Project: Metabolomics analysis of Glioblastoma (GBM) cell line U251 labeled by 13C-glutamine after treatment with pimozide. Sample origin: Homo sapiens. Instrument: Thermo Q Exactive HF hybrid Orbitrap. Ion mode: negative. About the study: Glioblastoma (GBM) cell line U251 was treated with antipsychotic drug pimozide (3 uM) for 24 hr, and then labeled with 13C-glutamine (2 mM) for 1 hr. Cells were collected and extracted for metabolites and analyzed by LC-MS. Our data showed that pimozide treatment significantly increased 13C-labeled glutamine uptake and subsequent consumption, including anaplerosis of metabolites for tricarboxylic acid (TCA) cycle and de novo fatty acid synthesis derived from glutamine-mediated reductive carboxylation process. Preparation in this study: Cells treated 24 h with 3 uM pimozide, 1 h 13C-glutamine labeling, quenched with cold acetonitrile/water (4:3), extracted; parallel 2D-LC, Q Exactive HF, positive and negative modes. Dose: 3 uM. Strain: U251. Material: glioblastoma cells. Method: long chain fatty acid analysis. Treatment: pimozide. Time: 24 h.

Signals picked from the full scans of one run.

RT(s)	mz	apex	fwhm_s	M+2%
820	530.284	4.8e5	3	-
820	453.326	2.1e5	4	-
820	477.344	1.1e5	5	-
820	485.330	9.7e4	2	-
820	480.364	9.0e4	4	-
820	606.378	8.9e4	6	-
820	259.237	5.0e5	3	-
820	737.502	4.4e5	2	26
820	655.552	3.3e5	2	-
820	652.356	1.6e5	5	-
820	519.251	1.1e5	2	-
820	293.177	1.7e5	11	-
820	429.180	1.1e5	3	-
820	389.327	5.3e5	3	-
820	507.442	4.0e5	2	19
820	489.253	3.6e5	3	-
820	479.361	3.1e5	4	-
820	529.424	3.0e5	3	13
820	647.566	2.7e5	2	42
820	353.142	2.5e5	4	-
820	360.944	2.5e5	19	-
820	526.281	1.3e5	3	-
820	273.134	1.1e5	11	-
821	413.328	2.0e5	4	-
821	261.244	1.7e5	3	-
821	247.001	1.1e5	129	-
821	245.103	1.1e5	4	-
821	417.222	8.6e4	3	-
821	258.234	1.8e5	3	-
821	322.209	1.7e5	4	-
821	209.005	1.5e5	154	-
821	403.205	1.3e5	4	-
821	415.164	1.1e5	4	-
821	247.252	1.0e5	3	-
821	327.254	9.9e4	4	-
821	259.398	9.7e4	3	-
821	646.563	2.6e5	2	-
821	333.018	9.4e4	4	-
821	362.941	2.0e5	19	-
821	273.017	1.7e5	198	-
821	719.569	1.1e5	3	-
822	443.302	7.0e5	3	-
822	410.944	1.8e5	33	-
822	364.939	9.9e4	18	-
822	582.158	1.4e5	3	-
822	444.305	1.9e5	3	-
822	355.286	3.4e5	3	-
822	358.948	1.4e5	18	-
822	457.317	3.3e5	3	-
822	351.202	1.0e5	3	-
823	285.244	3.8e5	4	-
823	585.502	1.4e5	4	-
823	419.338	4.7e5	3	-
823	405.323	5.4e5	3	-
823	358.242	9.9e4	3	-
824	372.276	6.0e5	3	14
824	393.304	5.5e5	3	-
824	299.259	4.1e5	3	-
824	381.295	2.0e5	3	-
824	429.197	1.9e5	2	18
824	667.535	1.1e5	2	-
824	379.289	4.7e5	3	-
824	321.244	4.7e5	3	-
824	551.380	4.5e5	3	-
824	565.396	3.4e5	3	-
824	395.315	2.1e5	3	-
824	196.026	1.5e5	12	-
824	372.161	1.5e5	3	-
824	435.253	1.0e5	33	-
825	675.354	2.4e5	4	-
825	397.334	1.0e5	5	-
825	455.193	9.8e4	3	-
825	343.249	8.9e4	4	-
825	583.495	6.5e5	5	-
825	584.300	2.2e5	5	-
825	571.495	1.5e5	2	-
825	309.244	1.3e5	3	-
825	479.375	3.1e5	3	-
825	465.359	2.5e5	3	-
826	673.580	8.8e4	2	-
826	718.469	1.7e5	4	-
826	571.349	1.6e5	4	-
826	363.222	3.8e5	6	-
826	309.205	9.3e4	5	-
827	310.238	1.2e5	3	-
827	287.223	1.1e5	4	-
828	423.289	2.7e5	3	-
828	641.538	1.3e5	3	-
828	450.308	1.3e5	3	-
828	405.301	2.4e5	3	-
828	383.317	9.9e4	3	-
828	613.338	2.9e5	5	-
828	425.291	5.7e5	3	-
828	439.308	3.9e5	3	-
828	400.306	8.8e4	3	-
829	561.321	5.9e5	5	16
829	255.234	1.9e5	4	-
829	580.340	3.1e5	3	7
829	652.356	2.4e5	5	-
830	651.353	6.8e5	5	-
830	449.328	9.8e4	2	-
831	463.306	8.7e4	3	-
831	449.291	1.2e5	3	-
831	271.228	2.4e5	3	-
831	494.362	2.0e5	3	-
831	600.331	1.3e5	6	-
831	259.237	1.3e5	3	-
832	257.230	3.3e5	3	-
832	299.223	4.9e5	3	-
832	335.221	3.0e5	3	-
832	507.442	1.8e5	2	13
832	321.205	3.5e5	3	-
832	279.233	1.7e5	3	-
832	325.275	1.5e5	5	-
832	443.301	1.1e5	3	-
833	697.359	5.4e5	8	12
833	641.538	3.9e5	2	-
833	423.288	3.9e5	3	-
833	349.275	9.0e4	3	-
833	450.307	1.3e5	3	-
833	430.318	4.5e5	3	-
833	462.323	3.0e5	3	-
833	387.312	2.1e5	3	-
833	424.291	1.0e5	3	-
833	477.343	1.3e5	3	-
834	337.288	1.2e5	3	-
834	323.259	2.1e5	3	-
835	387.005	2.2e5	16	77
835	385.009	1.6e5	19	-
835	403.021	9.7e4	14	-
835	395.244	6.5e5	3	5
835	477.260	1.4e5	3	-
835	704.413	3.1e5	3	7
835	694.340	2.4e5	3	-
835	690.399	2.1e5	3	-
835	672.426	1.6e5	5	-
835	303.233	1.3e5	7	-
835	718.422	1.1e5	3	-
835	612.381	1.0e5	3	-
835	619.412	2.6e5	3	-
836	269.212	4.9e5	3	-
836	401.023	1.1e5	13	-
836	557.333	9.6e4	3	-
836	409.278	1.0e5	3	-
837	303.273	9.1e4	3	-
838	715.390	9.8e4	3	-
838	583.418	4.2e5	3	-
838	537.320	3.0e5	9	-
838	714.388	2.2e5	3	-
838	441.322	1.2e5	3	-
839	491.374	7.1e5	3	-
839	505.390	5.7e5	3	-
839	576.332	2.6e5	18	-
839	538.321	1.2e5	11	-
839	481.347	1.1e5	3	-
839	687.595	1.4e5	2	-
839	483.442	1.3e5	2	-
839	287.223	3.3e5	3	-
839	449.291	2.9e5	3	-
839	309.205	2.5e5	4	-
839	492.378	2.5e5	3	-
839	463.307	2.3e5	3	-
839	323.221	2.3e5	3	-
839	571.349	2.1e5	4	-
840	368.317	2.4e5	3	-
840	291.233	2.3e5	3	-
840	585.365	1.7e5	3	-
840	234.976	1.6e5	75	-
840	597.511	4.8e5	4	-
841	265.217	1.3e5	3	-
841	419.319	1.4e5	3	-
841	418.316	1.2e5	3	-
841	445.318	1.2e5	3	-
842	405.304	2.0e5	3	-
842	497.288	1.4e5	10	-
842	429.285	1.4e5	3	-
842	422.292	9.8e4	3	-
842	220.960	9.5e4	43	-
842	299.223	2.8e5	3	-
842	471.332	1.0e5	4	-
842	353.306	2.8e5	4	-
842	558.321	1.1e5	5	-
843	722.463	3.2e5	10	12
843	509.308	2.4e5	5	-
843	652.359	1.1e5	4	-
843	736.479	1.8e5	10	-
844	592.272	1.3e5	3	-
844	683.528	1.2e5	3	-
844	443.302	1.2e5	3	-
844	651.353	3.2e5	5	-
844	447.064	9.4e4	3	-
844	435.349	3.5e5	3	-
844	534.356	2.8e5	4	-
844	560.334	1.8e5	4	-
844	574.354	1.2e5	3	-
844	409.236	2.8e5	3	-
844	283.243	2.0e5	3	-
844	655.475	1.5e5	2	-
845	395.221	4.3e5	3	-
845	436.352	1.1e5	3	-
845	653.302	7.0e5	5	-
845	341.270	3.5e5	3	-
845	743.585	2.0e5	3	18
846	581.402	4.4e5	3	-
846	434.980	1.3e5	12	-
846	675.354	1.6e5	5	-
846	594.415	7.1e5	3	-
847	458.350	6.7e5	4	-
847	622.410	5.6e5	3	10
847	457.317	5.3e5	3	4
847	420.965	3.6e5	18	79
847	636.426	3.0e5	3	9
847	323.259	1.3e5	4	-
847	478.338	1.1e5	5	-
847	505.375	9.3e4	3	-
847	451.320	4.0e5	5	36
847	522.321	2.1e5	5	-
847	418.969	1.8e5	17	-
847	669.569	1.3e5	2	-
847	424.959	1.3e5	16	-
848	686.443	4.4e5	3	9
848	674.435	9.2e4	3	-
848	673.430	3.1e5	3	-
849	585.365	3.5e5	3	10
849	562.324	2.1e5	5	-
849	571.349	3.3e5	3	8
849	471.333	2.4e5	4	-
849	389.200	1.3e5	4	-
850	561.321	6.4e5	5	-
850	369.313	1.3e5	3	-
850	563.327	1.0e5	5	-
850	370.279	1.0e5	10	-
850	362.283	1.5e5	3	33
850	323.208	2.4e5	7	-
850	630.548	1.1e5	2	-
850	662.443	1.3e5	3	-
850	405.018	9.7e4	63	-
851	648.427	2.5e5	3	-
851	719.582	1.7e5	4	-
851	422.292	1.5e5	3	-
851	313.239	1.1e5	4	-
851	443.302	4.0e5	3	-
851	683.528	2.1e5	2	9
851	443.152	1.0e5	3	-
851	607.474	5.2e5	2	-
851	485.282	2.3e5	8	-
851	453.224	1.2e5	4	-
851	630.460	1.1e5	2	-
851	223.001	9.6e4	127	-
851	663.443	8.7e4	1	-
851	720.588	8.7e4	2	-
851	373.275	1.8e5	3	-
851	349.239	1.8e5	3	-
851	385.236	6.5e5	3	-
852	629.457	2.4e5	2	-
852	583.474	1.0e5	2	-
852	388.211	1.0e5	2	-
852	403.159	3.6e5	3	-
852	291.007	2.1e5	377	-
852	421.328	1.2e5	4	-
852	481.209	1.4e5	4	-
852	337.030	9.4e4	57	-
852	231.086	8.8e4	2	-
852	456.213	9.9e4	2	-
852	353.217	9.8e4	7	-
852	564.374	1.1e5	3	-
853	325.239	2.3e5	6	-
853	455.212	2.8e5	3	-
853	419.320	2.1e5	4	-
853	405.304	2.3e5	6	-
853	259.001	1.9e5	211	-
853	394.264	1.2e5	3	-
853	379.159	1.2e5	3	-
853	407.312	9.4e4	6	-
854	347.221	2.7e5	5	-
854	353.307	2.2e5	6	-
854	361.237	1.7e5	5	-
855	441.279	1.4e5	3	-
855	448.307	1.3e5	3	-
855	283.246	2.5e5	3	-
855	608.430	1.6e5	3	-
855	285.253	1.2e5	3	-
856	327.254	1.1e5	3	-
856	472.270	8.8e4	8	-
857	312.254	1.2e5	3	-
858	457.317	5.5e5	3	-
858	313.239	1.5e5	4	-
858	473.349	4.9e5	5	-
858	389.291	2.2e5	5	9
858	746.501	8.9e4	3	-
859	648.427	5.4e5	3	10
859	662.442	2.8e5	3	8
859	471.267	2.7e5	8	-
859	596.175	9.5e4	3	-
859	571.350	1.7e5	3	-
860	751.408	1.2e5	13	-
861	518.362	1.3e5	4	-
861	340.286	5.0e5	3	5
862	513.310	2.7e5	9	-
862	560.373	2.2e5	3	-
862	650.369	1.4e5	7	-
862	558.322	1.1e5	6	-
862	371.222	9.7e4	4	-
863	509.433	5.8e5	3	7
863	393.265	3.8e5	3	-
863	305.240	2.2e5	3	-
863	407.281	1.9e5	3	-
864	471.333	1.4e5	3	-
864	448.308	1.9e5	3	-
864	431.318	1.8e5	4	-
865	422.328	2.7e5	3	-
865	326.278	2.2e5	4	-
865	720.357	1.0e5	3	-
865	685.544	2.7e5	3	19
865	370.304	1.3e5	3	-
865	436.344	1.6e5	3	-
865	538.322	9.6e4	11	-
866	322.238	9.2e4	3	-
866	369.302	4.9e5	3	-
866	283.246	4.5e5	3	-
866	537.320	3.3e5	9	-
866	441.282	2.4e5	5	-
866	285.254	2.0e5	3	-
866	283.264	1.4e5	8	-
866	635.527	1.4e5	3	-
866	599.379	1.4e5	4	-
866	297.244	1.3e5	12	-
866	436.977	1.1e5	11	-
866	581.456	4.4e5	2	-
866	398.272	1.1e5	3	-
866	364.211	9.7e4	3	-
866	391.262	8.7e4	2	-
866	379.159	6.1e5	3	9
866	547.473	1.7e5	2	-
866	453.323	1.0e5	2	-
866	760.518	8.8e4	25	-
866	247.207	9.3e4	6	-
866	455.196	8.9e4	4	-
867	429.224	1.3e5	4	-
867	441.213	4.1e5	4	-
867	677.369	2.9e5	4	-
867	381.247	1.0e5	3	-
867	763.498	9.9e4	8	-
867	255.027	9.3e4	21	-
867	422.274	4.2e5	3	-
867	439.311	1.4e5	2	-
867	440.216	1.0e5	4	-
867	223.020	9.7e4	16	-
867	748.480	3.6e5	10	-
867	441.322	2.1e5	3	-
867	313.239	1.9e5	5	-
867	416.219	1.7e5	2	-
867	595.531	1.3e5	2	-
867	245.103	1.2e5	4	-
867	683.586	1.0e5	2	-
867	417.279	9.3e4	2	-
867	427.308	2.8e5	3	-
867	367.231	2.4e5	5	-
867	762.495	2.2e5	9	-
867	349.238	1.3e5	3	-
867	415.216	4.6e5	3	-
868	440.285	5.7e5	4	-
868	361.296	4.9e5	3	-
868	417.211	4.7e5	22	-
868	449.349	3.7e5	3	-
868	351.268	2.0e5	3	35
868	335.221	1.7e5	3	-
868	639.577	1.7e5	2	-
868	293.176	1.6e5	5	-
868	439.319	1.4e5	2	-
868	255.088	1.0e5	5	-
868	367.158	1.0e5	3	-
868	273.134	9.6e4	5	-
868	231.088	8.7e4	5	-
868	557.337	4.0e5	4	12
868	215.093	1.7e5	6	-
868	398.214	1.2e5	3	-
868	257.103	1.0e5	6	-
868	463.365	2.5e5	3	-
868	450.353	1.1e5	3	-
868	196.026	1.8e5	5	-
869	671.418	2.8e5	2	13
869	429.175	1.4e5	2	-
869	734.414	9.6e4	2	-
869	707.396	9.0e4	2	48
869	397.237	2.3e5	3	-
869	411.252	1.4e5	3	-
869	788.973	1.1e5	3	-
871	409.333	1.1e5	6	-
871	403.307	9.3e4	4	-
871	378.302	1.2e5	4	-
871	722.462	1.1e5	6	-
871	432.339	1.4e5	3	-
871	430.333	1.9e5	3	-
872	431.336	1.8e5	3	-
872	674.443	9.2e4	3	-
872	602.348	9.9e4	7	-
873	329.270	1.8e5	3	-
873	607.422	2.2e5	4	-
873	390.301	1.4e5	3	-
